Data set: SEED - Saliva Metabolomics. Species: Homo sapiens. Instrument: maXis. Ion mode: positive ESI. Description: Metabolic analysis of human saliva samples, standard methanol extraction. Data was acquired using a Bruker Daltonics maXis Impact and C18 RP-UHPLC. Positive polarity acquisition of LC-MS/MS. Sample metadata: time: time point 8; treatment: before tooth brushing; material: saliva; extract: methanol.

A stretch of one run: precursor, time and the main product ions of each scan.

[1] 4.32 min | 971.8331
large: 376.186, 473.239, 667.342, 570.289, 861.447, 474.242, 323.172. medium: 279.135, 862.447, 668.346, 503.777, 571.295, 195.112, 302.150, 475.246, 377.190, 953.978, 126.055, 70.065, 954.481, 400.210, 468.258, 411.716, 212.141, 702.360, 217.135, 504.280, 764.397.

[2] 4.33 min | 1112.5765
large: 861.448, 473.239, 667.344, 376.186, 570.291, 862.452, 1112.572, 668.348. medium: 474.242, 279.134, 571.294, 764.395, 863.453, 377.188, 195.113, 1024.522, 661.365, 264.171, 669.349, 323.172, 339.202, 1104.911, 361.224, 70.065, 765.399, 167.118, 730.893, 818.097.

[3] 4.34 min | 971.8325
large: 376.186, 473.238, 667.342, 474.244, 570.291, 861.446, 279.133, 323.171. medium: 70.065, 862.451, 302.149, 217.135, 503.772, 377.192, 954.475, 571.295, 195.113, 664.854, 953.977, 668.348, 401.223, 136.076, 504.274, 400.210, 212.138, 468.254, 792.893, 167.118.

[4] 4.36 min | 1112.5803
large: 861.448, 667.343, 473.239, 570.291, 862.452, 376.186, 668.347. medium: 474.243, 571.293, 863.454, 764.394, 661.366, 1024.522, 1112.577, 279.135, 195.112, 730.388, 339.203, 377.190, 681.861, 264.170, 323.171, 1025.523, 669.348, 765.399, 730.891, 682.364, 167.119.

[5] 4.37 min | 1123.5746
large: 861.448, 667.341, 473.240, 1123.573, 570.290, 862.450, 376.187, 954.479, 668.345, 953.978. medium: 571.295, 474.242, 954.980, 863.452, 279.134, 661.362, 339.203, 764.397, 323.173, 1024.525, 195.113, 268.166, 377.189, 436.256, 1025.523, 730.393, 662.368, 955.486.

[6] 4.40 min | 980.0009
large: 279.134, 233.129, 261.125, 136.076, 696.367. medium: 155.082, 302.149, 280.136, 70.065, 195.112, 126.054, 727.381, 173.093, 728.049, 436.254, 979.996, 702.354, 727.715, 938.976, 871.933, 533.303, 230.114, 415.198, 697.374, 684.337, 850.438, 878.437, 252.136.

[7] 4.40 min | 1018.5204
large: 279.134. medium: 727.716, 155.081, 850.445, 728.049, 280.137, 126.055, 302.148, 938.980, 939.232, 300.134, 1018.512, 939.479, 727.378, 217.135, 70.065, 127.086, 941.008, 948.972, 195.113, 136.075, 544.279, 835.431, 949.480, 948.482, 575.300, 851.449, 233.128.

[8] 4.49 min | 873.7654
large: 233.128, 136.075, 376.186, 261.122, 819.408, 473.240, 696.370, 70.065, 873.764, 279.134, 819.745, 436.256, 155.082, 126.055. medium: 195.114, 667.342, 323.172, 570.292, 861.447, 871.940, 819.071, 129.101, 408.260, 697.373, 820.075, 871.440, 252.135, 474.242.

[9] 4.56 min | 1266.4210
large: 729.392, 535.286, 438.234, 696.369, 730.395, 632.336. medium: 614.328, 1024.522, 697.372, 536.286, 195.112, 1018.532, 633.341, 662.363, 876.457, 1025.526, 302.150, 420.226, 1121.918, 226.117, 341.183, 860.442, 731.390, 439.238, 1210.133, 1233.157, 860.943, 167.118.

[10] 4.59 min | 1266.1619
large: 729.392, 438.235, 535.284, 696.370, 632.339, 730.395, 614.327. medium: 697.369, 1024.518, 536.289, 1018.529, 1121.589, 731.397, 876.461, 341.185, 662.860, 302.147, 1209.135, 1025.527, 420.225, 195.112, 860.942, 126.054, 615.326, 633.336, 1019.537, 662.359, 1210.138.

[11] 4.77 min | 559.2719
large: 559.271. medium: 317.082, 335.094. small: 136.075, 427.230, 318.089, 265.176, 135.003, 110.072, 307.188, 336.091, 515.293, 439.217, 428.233.

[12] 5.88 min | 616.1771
large: 616.175, 557.163. medium: 558.167, 614.181. small: 540.009, 555.168, 559.164, 558.016, 556.171, 498.152, 437.193, 477.989, 560.168, 415.974, 476.000, 455.985, 499.160, 393.965.
